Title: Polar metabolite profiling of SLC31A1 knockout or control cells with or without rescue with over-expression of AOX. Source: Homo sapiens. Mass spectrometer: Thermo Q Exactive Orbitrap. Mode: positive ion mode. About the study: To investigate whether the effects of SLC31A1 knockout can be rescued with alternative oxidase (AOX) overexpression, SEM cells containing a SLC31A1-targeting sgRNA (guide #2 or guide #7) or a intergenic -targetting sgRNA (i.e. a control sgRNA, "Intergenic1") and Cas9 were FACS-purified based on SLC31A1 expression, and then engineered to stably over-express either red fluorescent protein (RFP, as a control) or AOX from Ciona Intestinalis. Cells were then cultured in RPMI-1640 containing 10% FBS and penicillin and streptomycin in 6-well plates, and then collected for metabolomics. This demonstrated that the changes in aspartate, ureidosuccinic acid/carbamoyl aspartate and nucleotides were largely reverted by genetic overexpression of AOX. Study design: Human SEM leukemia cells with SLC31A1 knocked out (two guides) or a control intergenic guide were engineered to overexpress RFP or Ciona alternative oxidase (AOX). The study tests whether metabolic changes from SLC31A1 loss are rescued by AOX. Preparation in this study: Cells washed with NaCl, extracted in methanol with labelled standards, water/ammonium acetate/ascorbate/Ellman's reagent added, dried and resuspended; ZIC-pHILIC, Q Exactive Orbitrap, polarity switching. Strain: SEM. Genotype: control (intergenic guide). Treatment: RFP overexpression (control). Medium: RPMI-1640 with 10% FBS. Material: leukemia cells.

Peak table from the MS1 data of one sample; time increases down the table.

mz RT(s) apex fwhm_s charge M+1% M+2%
332.097 410 6.3e4 19 - - -
188.055 410 5.6e4 19 - - -
240.087 410 5.4e4 10 - - -
350.123 410 5.3e4 6 - - -
273.060 410 5.1e4 16 - - -
601.333 410 5.0e4 7 - - -
419.081 410 5.0e4 13 - - -
338.088 410 4.9e4 14 - - -
168.077 410 4.7e4 19 - - -
267.108 410 4.6e4 7 - - -
230.113 410 4.5e4 21 - - -
318.117 410 4.4e4 12 - - -
386.118 410 4.0e4 6 - - -
161.092 410 4.0e4 76 - - -
208.064 410 3.7e4 6 - - -
122.070 410 3.6e4 20 - - -
337.052 410 3.5e4 6 - - -
190.107 411 2.8e5 62 - - -
261.144 411 1.5e5 19 - - -
217.118 411 1.5e5 22 - - -
327.069 411 1.2e5 19 - - -
538.005 411 1.0e5 13 - - -
441.063 411 1.0e5 13 - - -
326.107 411 9.9e4 13 - - -
213.087 411 9.5e4 21 - - -
329.086 411 8.3e4 25 - - -
158.045 411 8.2e4 16 - - -
328.063 411 8.1e4 12 - - -
214.032 411 7.6e4 13 - - -
347.058 411 6.4e4 16 - - -
377.118 411 6.3e4 10 - - -
228.098 411 5.8e4 13 - - -
127.050 411 5.7e4 36 - - -
199.071 411 5.4e4 13 - - -
256.082 411 4.6e4 16 - - -
258.097 411 3.9e4 6 - - -
165.066 411 3.6e4 18 - - -
239.066 411 3.3e4 13 - - -
401.069 413 2.3e5 15 1 20 -
320.077 413 2.2e5 9 - - -
306.081 413 1.9e5 15 - - -
217.082 413 1.7e5 15 - - -
123.097 413 1.3e5 15 - - -
343.063 413 1.1e5 13 - - -
331.063 413 1.0e5 13 - - -
302.086 413 9.5e4 99 - - -
304.102 413 9.3e4 19 - - -
299.075 413 8.4e4 19 - - -
424.107 413 7.0e4 18 - - -
487.107 413 6.7e4 19 - - -
325.063 413 6.4e4 13 - - -
288.071 413 5.6e4 7 - - -
385.086 413 5.6e4 19 - - -
630.044 413 5.5e4 15 - - -
355.064 413 5.3e4 19 - - -
315.118 413 5.2e4 19 - - -
429.063 413 5.1e4 7 - - -
255.050 413 4.3e4 10 - - -
359.059 413 4.2e4 7 - - -
412.144 413 4.1e4 9 - - -
392.089 413 3.9e4 10 - - -
222.108 413 3.7e4 7 - - -
284.098 413 3.6e4 13 - - -
345.080 414 2.2e5 89 - - -
272.076 414 2.0e5 18 - - -
403.085 414 1.8e5 16 - - -
361.075 414 1.1e5 16 - - -
480.114 414 1.0e5 25 - - -
138.055 414 9.9e4 40 - - -
155.010 414 8.2e4 9 - - -
510.144 414 7.9e4 13 - - -
329.047 414 7.8e4 24 - - -
408.112 414 7.2e4 16 - - -
162.009 414 6.5e4 45 - - -
434.127 414 6.4e4 12 - - -
159.113 414 6.1e4 24 - - -
444.378 414 6.1e4 151 - - -
721.502 414 5.7e4 152 - - -
357.044 414 5.7e4 21 - - -
457.058 414 4.9e4 16 - - -
218.066 414 4.8e4 15 - - -
314.086 414 4.8e4 15 - - -
389.070 414 4.3e4 7 - - -
129.066 414 4.3e4 13 - - -
259.044 414 4.3e4 19 - - -
331.113 414 4.2e4 19 - - -
428.139 414 3.7e4 9 - - -
538.141 414 3.7e4 6 - - -
115.039 416 3.5e5 6 - - -
167.154 416 1.6e5 60 - - -
404.117 416 1.0e5 15 - - -
462.091 416 7.8e4 21 - - -
367.061 416 6.9e4 28 - - -
152.071 416 6.0e4 6 - - -
341.048 416 5.5e4 24 - - -
424.144 416 5.4e4 13 - - -
432.148 416 5.3e4 9 - - -
420.112 416 5.3e4 10 - - -
160.133 417 2.9e5 13 - - -
463.088 417 2.8e5 19 1 18 -
117.068 417 2.3e5 7 - - -
390.119 417 1.8e5 19 - - -
442.098 417 1.7e5 19 - - -
380.154 417 1.4e5 10 - - -
386.168 417 1.1e5 15 - - -
318.080 417 8.9e4 96 - - -
287.075 417 6.9e4 21 - - -
294.054 417 6.1e4 31 - - -
448.143 417 4.7e4 9 - - -
485.070 419 1.3e5 18 - - -
166.050 419 1.0e5 15 - - -
348.099 419 7.4e4 27 - - -
417.064 419 7.3e4 33 - - -
478.154 419 7.2e4 13 - - -
274.092 419 6.7e4 16 - - -
181.050 419 6.5e4 34 - - -
143.154 419 6.3e4 75 - - -
277.102 419 5.8e4 16 - - -
441.101 419 5.6e4 15 - - -
159.186 419 5.4e4 40 - - -
170.045 419 4.4e4 18 - - -
307.065 419 4.0e4 16 - - -
116.103 420 2.8e5 9 - - -
154.050 420 1.2e5 22 - - -
420.149 420 7.1e4 15 - - -
170.118 420 6.6e4 39 - - -
160.097 420 6.2e4 63 - - -
84.064 420 6.1e4 25 - - -
163.111 420 5.5e4 15 - - -
295.210 420 5.0e4 45 - - -
290.269 420 4.4e4 34 - - -
256.175 420 3.7e4 10 - - -
578.150 421 1.0e5 16 - - -
121.087 421 9.7e4 16 - - -
122.080 421 9.3e4 18 - - -
179.034 421 8.9e4 24 - - -
506.149 421 7.8e4 13 - - -
374.107 421 5.5e4 25 - - -
193.143 421 5.3e4 56 - - -
135.102 421 3.5e4 12 - - -
648.191 423 2.2e5 13 - - -
213.123 423 1.5e5 87 - - -
219.019 423 1.2e5 16 - - -
647.194 423 7.4e4 9 - - -
87.044 423 6.0e4 25 - - -
120.056 423 4.4e4 9 - - -
179.064 423 4.3e4 36 - - -
146.980 424 2.1e5 49 - - -
230.140 424 1.2e5 78 - - -
461.358 424 1.1e5 133 - - -
199.060 424 7.7e4 37 - - -
221.017 424 6.0e4 15 - - -
140.126 424 5.7e4 72 - - -
202.180 424 5.6e4 63 - - -
136.039 424 5.5e4 13 - - -
288.076 424 5.2e4 9 - - -
412.143 424 4.9e4 12 - - -
79.029 424 4.9e4 154 - - -
179.081 424 4.6e4 19 - - -
175.090 424 4.1e4 50 - - -
198.185 424 3.1e4 16 - - -
183.029 426 2.3e5 22 - - -
141.018 426 2.0e5 24 - - -
533.131 426 1.6e5 16 - - -
158.092 426 1.2e5 16 - - -
149.044 426 1.0e5 19 - - -
244.094 426 8.9e4 22 - - -
577.092 426 8.7e4 16 - - -
482.112 426 7.8e4 15 - - -
492.151 426 6.4e4 9 - - -
271.062 426 6.3e4 25 - - -
310.175 426 5.9e4 18 - - -
176.128 426 4.3e4 13 - - -
136.112 426 3.2e4 10 - - -
241.154 427 3.4e5 19 - - -
367.048 427 3.3e5 34 - - -
308.133 427 3.3e5 41 - - -
116.037 427 3.1e5 18 - - -
209.044 427 2.7e5 24 - - -
286.061 427 2.2e5 30 - - -
116.064 427 1.7e5 16 - - -
499.067 427 1.5e5 18 - - -
462.160 427 1.4e5 27 - - -
173.044 427 1.4e5 24 - - -
490.155 427 1.2e5 16 - - -
385.155 427 1.1e5 16 - - -
116.082 427 1.1e5 13 - - -
116.058 427 9.1e4 10 - - -
547.128 427 7.4e4 22 - - -
96.044 427 6.2e4 215 - - -
168.069 427 5.3e4 72 - - -
649.194 427 5.2e4 10 - - -
156.138 427 5.0e4 45 - - -
208.060 427 4.4e4 12 - - -
280.074 427 3.6e4 9 - - -
200.165 427 3.5e4 10 - - -
289.072 429 2.4e5 25 - - -
399.068 429 1.2e5 21 - - -
554.113 429 1.1e5 19 - - -
116.079 429 9.2e4 21 - - -
262.962 429 8.5e4 22 - - -
85.028 429 8.1e4 16 - - -
571.085 429 7.6e4 18 - - -
703.006 429 7.0e4 28 - - -
398.073 429 6.2e4 15 - - -
286.091 429 6.1e4 17 - - -
71.012 429 6.0e4 13 - - -
143.034 429 5.9e4 16 - - -
73.028 429 5.6e4 12 - - -
124.023 429 5.4e4 21 - - -
680.473 429 5.4e4 63 - - -
187.180 429 4.6e4 37 - - -
377.087 430 1.4e5 16 - - -
165.113 430 1.1e5 75 - - -
515.119 430 9.3e4 19 - - -
452.321 430 6.4e4 224 - - -
207.124 430 6.1e4 59 - - -
163.039 430 5.0e4 22 - - -
73.065 430 4.7e4 15 - - -
144.102 430 4.5e4 19 - - -
263.088 432 2.0e5 24 - - -
166.097 432 9.0e4 80 - - -
349.038 432 6.9e4 25 - - -
714.199 432 6.4e4 10 - - -
263.187 432 5.7e4 24 - - -
75.055 432 5.6e4 31 - - -
340.122 432 5.1e4 53 - - -
394.169 432 4.3e4 15 - - -
124.087 433 3.5e5 102 - - -
261.060 433 3.1e5 84 - - -
263.064 433 1.8e5 21 - - -
187.071 433 1.5e5 35 - - -
247.070 433 1.5e5 24 - - -
318.117 433 7.5e4 48 - - -
228.232 433 6.1e4 66 - - -
358.367 433 5.7e4 24 - - -
393.290 433 5.4e4 151 - - -
659.083 433 5.1e4 16 - - -
212.103 433 4.3e4 17 - - -
319.063 435 3.7e5 48 1 15 -
147.044 435 3.7e5 14 1 11 -
279.071 435 2.8e5 74 - - -
130.159 435 2.3e5 62 - - -
144.096 435 1.9e5 17 - - -
150.058 435 1.7e5 20 - - -
155.034 435 1.4e5 25 - - -
253.104 435 1.4e5 107 - - -
113.023 435 1.3e5 22 - - -
118.065 435 1.3e5 20 - - -
389.118 435 9.5e4 17 - - -
192.099 435 9.4e4 11 - - -
366.051 435 9.1e4 36 - - -
156.066 435 9.0e4 104 - - -
129.092 435 8.4e4 20 - - -
228.058 435 8.0e4 25 - - -
91.054 435 7.0e4 17 - - -
129.064 435 5.5e4 12 - - -
73.028 435 5.4e4 6 - - -
169.061 435 5.4e4 35 - - -
724.226 435 5.1e4 9 - - -
496.147 435 5.0e4 15 - - -
368.051 435 4.9e4 13 - - -
211.169 435 4.0e4 12 - - -
389.030 436 1.9e5 30 - - -
233.135 436 9.0e4 15 - - -
399.144 436 8.7e4 17 - - -
137.060 436 7.6e4 18 - - -
307.040 436 6.3e4 44 - - -
191.111 436 5.8e4 14 - - -
198.076 436 4.7e4 14 - - -
452.135 436 4.6e4 9 - - -
172.097 436 3.6e4 15 - - -
173.081 438 1.9e5 17 - - -
301.031 438 1.4e5 36 - - -
189.123 438 1.4e5 15 - - -
150.076 438 1.2e5 18 - - -
326.084 438 1.0e5 29 - - -
194.113 438 1.0e5 11 - - -
453.173 438 7.4e4 11 - - -
333.128 438 6.7e4 51 - - -
467.008 438 6.2e4 33 - - -
290.269 438 5.6e4 32 - - -
72.044 438 5.1e4 20 - - -
192.116 438 5.1e4 12 - - -
575.127 438 4.4e4 12 - - -
107.049 438 4.1e4 9 - - -
215.111 438 4.0e4 11 - - -
382.133 439 3.0e5 60 - - -
380.090 439 3.4e4 8 - - -
118.123 441 3.5e5 44 - - -
128.071 441 3.4e5 17 - - -
786.158 441 1.6e5 14 1 34 -
153.066 441 7.9e4 21 - - -
327.102 441 4.8e4 35 - - -
146.081 442 1.3e5 84 - - -
130.123 442 7.9e4 35 - - -
201.051 442 5.2e4 29 - - -
327.031 442 3.8e4 18 - - -
277.200 442 3.6e4 17 - - -
122.081 444 1.6e5 15 - - -
369.078 444 8.4e4 42 - - -
286.054 444 7.9e4 18 - - -
371.314 444 3.7e4 18 - - -
229.154 445 1.0e5 21 - - -
383.136 445 5.4e4 42 - - -
237.170 445 3.8e4 24 - - -
100.076 445 3.3e4 12 - - -
110.060 445 3.1e4 12 - - -
146.165 447 7.9e4 66 - - -
309.137 447 4.3e4 21 - - -
331.113 447 3.9e4 9 - - -
343.005 447 3.7e4 9 - - -
211.169 447 3.0e4 9 - - -
246.001 448 9.7e4 35 - - -
233.113 448 5.8e4 21 - - -
159.076 448 4.7e4 24 - - -
195.088 448 4.5e4 24 - - -
198.149 448 4.4e4 44 - - -
234.077 450 1.2e5 56 - - -
177.160 450 6.8e4 35 - - -
188.129 450 3.6e4 11 - - -
185.056 450 3.4e4 8 - - -
597.970 450 3.4e4 8 - - -
123.080 450 2.9e4 12 - - -
123.040 451 1.2e5 38 - - -
89.034 451 1.0e5 20 - - -
138.076 451 4.3e4 36 - - -
369.039 451 4.1e4 17 - - -
193.134 451 3.3e4 20 - - -
261.108 453 4.8e4 33 - - -
247.058 453 4.7e4 11 - - -
161.092 453 4.2e4 12 - - -
296.072 453 3.9e4 14 - - -
237.196 453 2.8e4 12 - - -
164.067 455 1.6e5 44 - - -
236.014 455 1.2e5 24 - - -
75.055 455 4.7e4 18 - - -
240.142 455 3.5e4 24 - - -
447.112 456 1.5e5 29 - - -
385.073 456 1.4e5 36 - - -
230.113 458 1.3e5 17 - - -
144.102 458 8.5e4 21 - - -
319.112 458 3.9e4 15 - - -
160.133 459 1.8e5 24 - - -
253.111 459 7.5e4 60 - - -
469.094 459 6.4e4 36 - - -
212.055 459 5.8e4 29 - - -
457.075 459 5.3e4 18 - - -
258.108 459 4.2e4 14 - - -
158.165 459 3.5e4 26 - - -
183.076 459 3.4e4 12 - - -
251.047 459 3.1e4 9 - - -
329.060 461 2.2e5 14 - - -
277.089 461 1.3e5 17 - - -
351.042 461 1.2e5 11 - - -
421.096 461 3.6e4 23 - - -
170.129 462 1.9e5 29 - - -
229.082 462 9.3e4 48 - - -
443.078 462 8.3e4 29 - - -
382.114 462 4.5e4 9 - - -
205.082 462 4.1e4 18 - - -
246.097 464 9.3e4 41 - - -
525.146 464 5.1e4 9 - - -
202.082 464 4.7e4 12 - - -
173.092 465 3.3e5 17 - - -
316.063 465 8.6e4 56 - - -
335.058 465 6.0e4 29 - - -
343.063 465 5.2e4 24 - - -
433.143 465 4.8e4 11 - - -
179.064 465 3.4e4 11 - - -
387.069 465 3.0e4 9 - - -
391.086 467 3.3e5 51 1 17 -
403.084 467 2.3e5 62 1 20 -
413.068 467 1.0e5 30 - - -
250.988 467 7.7e4 72 - - -
317.047 467 5.6e4 27 - - -
336.128 467 4.8e4 38 - - -
141.139 467 4.5e4 32 - - -
170.045 467 3.7e4 12 - - -
207.061 467 3.1e4 8 - - -
178.123 468 1.2e5 29 - - -
209.003 468 9.3e4 14 - - -
384.112 468 8.3e4 18 - - -
245.076 468 7.1e4 48 - - -
256.045 468 6.7e4 17 - - -
161.165 468 6.7e4 56 - - -
316.101 468 6.4e4 101 - - -
270.118 468 6.1e4 33 - - -
257.066 468 4.5e4 23 - - -
382.077 468 4.2e4 6 - - -
292.083 468 3.4e4 9 - - -
194.118 470 1.7e5 132 - - -
172.061 470 1.5e5 44 - - -
205.191 470 1.4e5 89 - - -
217.071 470 1.1e5 32 - - -
244.129 470 9.9e4 17 - - -
352.123 470 7.8e4 63 - - -
374.997 470 7.7e4 6 - - -
358.042 470 7.6e4 9 - - -
435.092 470 6.1e4 18 - - -
